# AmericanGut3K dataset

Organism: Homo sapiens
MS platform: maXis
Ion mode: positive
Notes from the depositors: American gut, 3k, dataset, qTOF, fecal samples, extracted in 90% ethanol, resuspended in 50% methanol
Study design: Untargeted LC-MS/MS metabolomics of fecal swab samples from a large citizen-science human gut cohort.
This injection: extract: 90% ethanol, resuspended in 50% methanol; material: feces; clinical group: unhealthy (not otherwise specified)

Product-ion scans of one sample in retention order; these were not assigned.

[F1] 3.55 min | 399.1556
INTENSE, > 20 % | 399.158 / 381.144 / 363.136
MODERATE, 5–20 % | 382.157 / 364.133 / 305.175 / 320.369 / 397.182
FAINT, ≤ 5 % | 333.112 / 102.940 / 319.141 / 222.076 / 229.097 / 248.092 / 270.946 / 357.026 / 357.311 / 193.074 / 213.089 / 337.099 / 376.991 / 383.155 / 337.146 / 209.070 / 245.931 / 297.127 / 336.150 / 223.015 / 205.076 / 262.070 / 115.957 / 133.077 / 279.074 / 309.029 / 330.870 / 131.000

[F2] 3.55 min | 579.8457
INTENSE, > 20 % | 89.058 / 571.326 / 177.110 / 133.083 / 188.109 / 145.016 / 276.163 / 328.994 / 122.987 / 486.591 / 569.336 / 144.062 / 298.175 / 577.861 / 238.169 / 257.091 / 377.156 / 263.146 / 571.826 / 575.846 / 166.099 / 316.066 / 363.684 / 146.098 / 310.838 / 503.288 / 540.012 / 551.512 / 571.077 / 555.952 / 572.326 / 523.347 / 573.336

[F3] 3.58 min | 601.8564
INTENSE, > 20 % | 601.858 / 144.075 / 133.082 / 593.354 / 89.058 / 232.126 / 599.892 / 177.112 / 157.087 / 166.091 / 351.371 / 366.827
MODERATE, 5–20 % | 247.138 / 599.385 / 87.040 / 243.155 / 546.763 / 298.167 / 397.085 / 402.061 / 499.125 / 599.222 / 331.178 / 193.087 / 490.934 / 290.071 / 218.105 / 439.255 / 455.343 / 495.143 / 495.222 / 540.314 / 555.808 / 593.841 / 254.141 / 456.275

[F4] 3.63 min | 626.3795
INTENSE, > 20 % | 623.031 / 624.031
MODERATE, 5–20 % | 133.083 / 541.004 / 626.382 / 89.057 / 245.938 / 622.027 / 243.151 / 247.935 / 177.110 / 414.978
FAINT, ≤ 5 % | 479.004 / 624.375 / 221.141 / 540.008 / 117.085 / 477.985 / 393.973 / 542.027 / 102.067 / 248.923 / 411.983 / 199.123 / 155.097 / 290.940 / 243.946 / 250.914 / 413.965 / 124.079 / 212.922 / 227.929 / 268.925 / 352.973 / 362.226 / 622.941

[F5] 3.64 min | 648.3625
INTENSE, > 20 % | 648.366 / 133.083 / 645.882 / 637.369
MODERATE, 5–20 % | 89.057 / 177.111 / 193.044 / 646.381 / 637.871 / 576.252 / 609.522 / 332.029 / 646.439 / 166.090 / 345.068 / 455.020 / 638.374 / 210.113 / 439.713 / 638.871 / 421.115 / 340.983 / 368.093 / 497.109 / 279.907 / 520.018 / 87.043 / 539.266 / 563.123 / 600.851 / 645.344 / 188.093 / 526.935 / 551.289 / 610.013 / 636.403

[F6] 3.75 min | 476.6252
INTENSE, > 20 % | 89.058 / 177.113 / 155.098 / 133.087 / 221.139 / 146.095 / 124.082 / 102.066
MODERATE, 5–20 % | 80.051 / 131.067 / 186.105 / 444.998 / 426.156 / 142.087 / 464.413 / 433.118 / 161.066 / 162.009 / 287.124 / 361.172 / 164.103 / 357.857 / 173.080 / 195.101 / 199.002 / 281.982 / 305.833 / 419.163 / 181.012 / 264.100 / 333.106 / 369.036 / 255.042 / 281.020 / 326.851 / 468.115

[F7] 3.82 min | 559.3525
INTENSE, > 20 % | 215.127
MODERATE, 5–20 % | 523.310 / 541.320 / 559.351 / 259.152 / 557.314 / 125.096 / 347.215 / 133.084 / 89.057 / 216.134 / 303.175 / 557.652 / 189.111
FAINT, ≤ 5 % | 543.326 / 371.232 / 319.100 / 236.131 / 252.087 / 348.206 / 524.320 / 501.155 / 542.334 / 438.963 / 259.126 / 427.761 / 103.071 / 414.199 / 498.005 / 335.040 / 344.971 / 97.100 / 501.926 / 260.168 / 373.092 / 514.113

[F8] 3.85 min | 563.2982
INTENSE, > 20 % | 563.302
MODERATE, 5–20 % | 89.059 / 230.159 / 560.967 / 443.099 / 202.117 / 211.072 / 291.037
FAINT, ≤ 5 % | 190.118 / 113.962 / 139.106 / 506.127 / 151.070 / 223.029 / 444.082 / 115.979 / 261.921 / 328.046 / 485.175 / 177.109 / 216.991 / 223.119 / 424.830 / 479.427 / 233.087 / 306.158 / 353.295 / 409.080 / 469.037 / 521.357 / 160.997 / 251.079 / 287.169 / 546.352 / 175.006 / 293.004

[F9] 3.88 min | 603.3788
INTENSE, > 20 % | 215.129 / 259.155 / 603.375 / 303.181
MODERATE, 5–20 % | 585.355 / 133.085 / 567.339 / 567.374 / 197.117 / 324.182 / 243.161 / 581.554 / 216.135 / 337.207 / 586.354 / 555.036 / 258.757 / 371.050 / 167.146 / 347.217 / 530.017 / 570.977 / 93.068 / 237.083 / 391.207 / 457.234 / 228.949 / 323.843 / 526.696 / 592.313 / 601.312 / 303.086 / 340.169 / 585.247 / 600.512
FAINT, ≤ 5 % | 503.298

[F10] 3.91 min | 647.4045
INTENSE, > 20 % | 215.129 / 647.413
MODERATE, 5–20 % | 629.379 / 259.154 / 216.130 / 285.168 / 89.058 / 133.086 / 303.175 / 125.101 / 197.959 / 631.380 / 644.013 / 347.201
FAINT, ≤ 5 % | 265.168 / 374.934 / 289.093 / 394.217 / 614.531 / 134.091 / 154.077 / 191.173 / 524.316 / 630.401 / 286.099 / 340.944 / 494.671 / 298.065 / 371.009 / 501.689 / 527.087 / 611.368 / 487.074 / 125.084 / 198.128 / 217.133

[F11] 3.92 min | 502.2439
INTENSE, > 20 % | 502.243
MODERATE, 5–20 % | 484.228 / 466.231 / 300.121 / 272.127 / 448.209 / 467.230
FAINT, ≤ 5 % | 449.213 / 166.053 / 197.129 / 162.052 / 254.121 / 349.168 / 330.141 / 485.226 / 457.114 / 306.303 / 452.690 / 165.034 / 301.120 / 177.120 / 442.944 / 458.045 / 276.152 / 483.152 / 268.021 / 239.142 / 267.096 / 100.952 / 169.106 / 461.194 / 199.146 / 280.116 / 127.843 / 181.087 / 305.104

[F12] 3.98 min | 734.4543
INTENSE, > 20 % | 215.129 / 734.460 / 241.139 / 89.058 / 717.437
MODERATE, 5–20 % | 125.097 / 215.096 / 259.148 / 217.988 / 688.903 / 333.159 / 671.940 / 411.167 / 542.350 / 732.319 / 197.118 / 294.911 / 602.355 / 393.214 / 519.033 / 303.030 / 480.288 / 683.709 / 297.054 / 457.025 / 719.133 / 216.141 / 285.176 / 303.176 / 329.211 / 356.982 / 524.317 / 393.105 / 678.040 / 413.203 / 612.198

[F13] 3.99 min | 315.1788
INTENSE, > 20 % | 315.177
MODERATE, 5–20 % | 257.126 / 229.142 / 246.114 / 288.040 / 231.942 / 255.117 / 299.916 / 167.085 / 202.044 / 261.175 / 243.147 / 79.052 / 185.113 / 242.050 / 201.103 / 269.904 / 145.089 / 179.037 / 200.094 / 299.261 / 255.149 / 220.999 / 271.137 / 241.096 / 289.150 / 188.915 / 99.986 / 179.059 / 140.011

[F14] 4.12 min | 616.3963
INTENSE, > 20 % | 329.958 / 229.139 / 269.943 / 371.968 / 540.005 / 391.964 / 228.908 / 232.923 / 351.959 / 204.975 / 477.988 / 558.015 / 210.916 / 227.922 / 411.972 / 246.956 / 287.953 / 455.981 / 281.144 / 320.095 / 251.917 / 131.069 / 245.934 / 303.036 / 413.973 / 221.973 / 133.083 / 246.930 / 206.969 / 551.036 / 354.047 / 296.858 / 374.836 / 496.000 / 547.521 / 241.020

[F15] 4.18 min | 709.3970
INTENSE, > 20 % | 709.402
MODERATE, 5–20 % | 167.049 / 265.181 / 180.064 / 141.111 / 86.097 / 570.160 / 389.155 / 331.946 / 574.314 / 548.045 / 661.242 / 261.889 / 514.286 / 230.147 / 476.996 / 535.216 / 221.137 / 91.058 / 245.893 / 157.051 / 277.099 / 285.806 / 610.956 / 319.217 / 562.215 / 706.183 / 308.184 / 542.126 / 706.365
FAINT, ≤ 5 % | 286.153 / 377.209 / 608.030 / 649.047 / 663.045 / 669.220

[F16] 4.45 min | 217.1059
INTENSE, > 20 % | 217.104
MODERATE, 5–20 % | 139.051 / 190.964 / 174.186 / 184.958 / 116.001 / 153.938

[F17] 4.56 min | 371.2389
INTENSE, > 20 % | 371.238
MODERATE, 5–20 % | 211.138 / 237.148 / 148.120 / 196.074 / 160.044 / 235.093 / 82.943 / 135.080 / 209.113 / 171.114 / 289.951 / 290.830 / 137.056 / 165.069 / 239.868 / 248.915 / 224.986 / 229.920 / 243.940 / 289.085 / 327.950 / 355.274 / 208.053 / 224.938 / 275.207 / 181.988 / 177.103 / 329.174 / 331.211

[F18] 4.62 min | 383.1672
INTENSE, > 20 % | 381.184 / 383.172 / 121.099 / 321.169 / 323.141
MODERATE, 5–20 % | 87.042 / 261.146 / 179.141 / 151.115 / 295.173 / 171.080 / 95.082 / 122.106 / 365.262 / 152.894 / 123.082 / 161.131 / 219.018 / 93.066 / 196.912 / 322.156
FAINT, ≤ 5 % | 121.061 / 299.178 / 301.050 / 255.176 / 197.116 / 283.235 / 349.218 / 381.234

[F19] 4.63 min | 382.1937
INTENSE, > 20 % | 321.171 / 382.193 / 323.152
MODERATE, 5–20 % | 239.165 / 160.103 / 195.064 / 98.973 / 139.110 / 193.081 / 322.083 / 259.085 / 364.077 / 232.125 / 309.724 / 341.186 / 115.941 / 171.138 / 135.117 / 162.135 / 317.913 / 142.947 / 161.133 / 83.010 / 315.219 / 122.105 / 240.175 / 263.165 / 322.173 / 121.098 / 147.078 / 211.976 / 261.140 / 322.145 / 334.919 / 339.127

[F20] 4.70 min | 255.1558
INTENSE, > 20 % | 255.158
MODERATE, 5–20 % | 188.082 / 165.067 / 121.097 / 113.098 / 249.112 / 189.092 / 238.104

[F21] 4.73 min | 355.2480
INTENSE, > 20 % | 355.248
MODERATE, 5–20 % | 295.156 / 98.984 / 310.132 / 159.972 / 147.082
FAINT, ≤ 5 % | 140.011 / 118.074 / 189.035 / 267.077 / 339.210 / 117.072 / 315.193 / 345.327 / 353.165 / 298.134 / 183.098 / 187.029 / 183.079 / 199.047 / 265.188 / 80.933 / 177.109 / 293.139 / 133.973 / 262.892

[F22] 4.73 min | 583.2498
INTENSE, > 20 % | 297.124 / 209.110 / 299.140 / 558.025
MODERATE, 5–20 % | 298.130 / 269.124 / 414.099 / 210.087 / 151.101 / 173.101 / 225.183 / 210.108 / 485.243 / 542.127 / 223.097 / 434.200 / 197.102 / 318.188 / 460.174 / 137.019 / 172.063 / 384.180 / 390.215 / 351.185 / 368.133 / 498.220 / 271.110 / 429.168 / 436.195 / 186.081 / 206.087 / 301.179 / 393.681 / 407.142 / 185.157 / 243.199

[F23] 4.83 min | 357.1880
INTENSE, > 20 % | 357.188
MODERATE, 5–20 % | 355.251 / 107.083 / 281.101 / 247.089 / 77.005 / 254.207 / 339.238 / 167.055 / 236.995 / 257.156
FAINT, ≤ 5 % | 143.027 / 93.066 / 182.097 / 305.058 / 313.168 / 277.743 / 143.086 / 179.143 / 208.053 / 213.147 / 280.258

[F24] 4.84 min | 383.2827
INTENSE, > 20 % | 171.138
MODERATE, 5–20 % | 172.142 / 365.252
FAINT, ≤ 5 % | 366.258

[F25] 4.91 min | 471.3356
INTENSE, > 20 % | 171.138
MODERATE, 5–20 % | 453.304 / 172.142
FAINT, ≤ 5 % | 89.059 / 471.337 / 454.311 / 133.084

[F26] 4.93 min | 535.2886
INTENSE, > 20 % | 535.290 / 533.293
MODERATE, 5–20 % | 171.139
FAINT, ≤ 5 % | 309.169 / 452.393 / 148.084 / 482.963 / 244.035 / 207.054 / 532.554 / 519.323 / 437.927 / 137.007 / 288.922 / 133.087 / 99.985 / 493.566 / 233.118 / 242.983 / 257.206 / 279.191 / 440.138 / 441.742 / 532.357 / 400.252 / 405.146 / 467.295 / 496.168 / 117.068 / 343.127 / 365.154 / 393.951 / 518.172 / 432.203 / 533.063 / 363.156

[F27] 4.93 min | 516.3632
INTENSE, > 20 % | 171.138
MODERATE, 5–20 % | 514.358 / 497.332 / 172.142
FAINT, ≤ 5 % | 89.058 / 177.111 / 133.084 / 498.334

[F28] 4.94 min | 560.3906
INTENSE, > 20 % | 171.138 / 558.385
MODERATE, 5–20 % | 541.359 / 172.141 / 89.059
FAINT, ≤ 5 % | 542.360 / 177.111 / 133.086 / 419.226 / 560.391

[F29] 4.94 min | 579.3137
INTENSE, > 20 % | 579.310
FAINT, ≤ 5 % | 577.315 / 133.084 / 504.124 / 127.110 / 443.272 / 491.269 / 419.123 / 371.118 / 312.169 / 268.143 / 391.139 / 281.191 / 409.178 / 528.249 / 171.139 / 238.067 / 571.987 / 302.216 / 305.165 / 340.952 / 401.295 / 410.165 / 461.299 / 513.047 / 534.201 / 560.195 / 576.344 / 109.099 / 433.451 / 526.042 / 365.106 / 501.495 / 131.064 / 188.956 / 321.235

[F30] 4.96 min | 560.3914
INTENSE, > 20 % | 171.138 / 558.387
MODERATE, 5–20 % | 541.359 / 172.141 / 89.060
FAINT, ≤ 5 % | 133.085 / 542.359 / 560.391
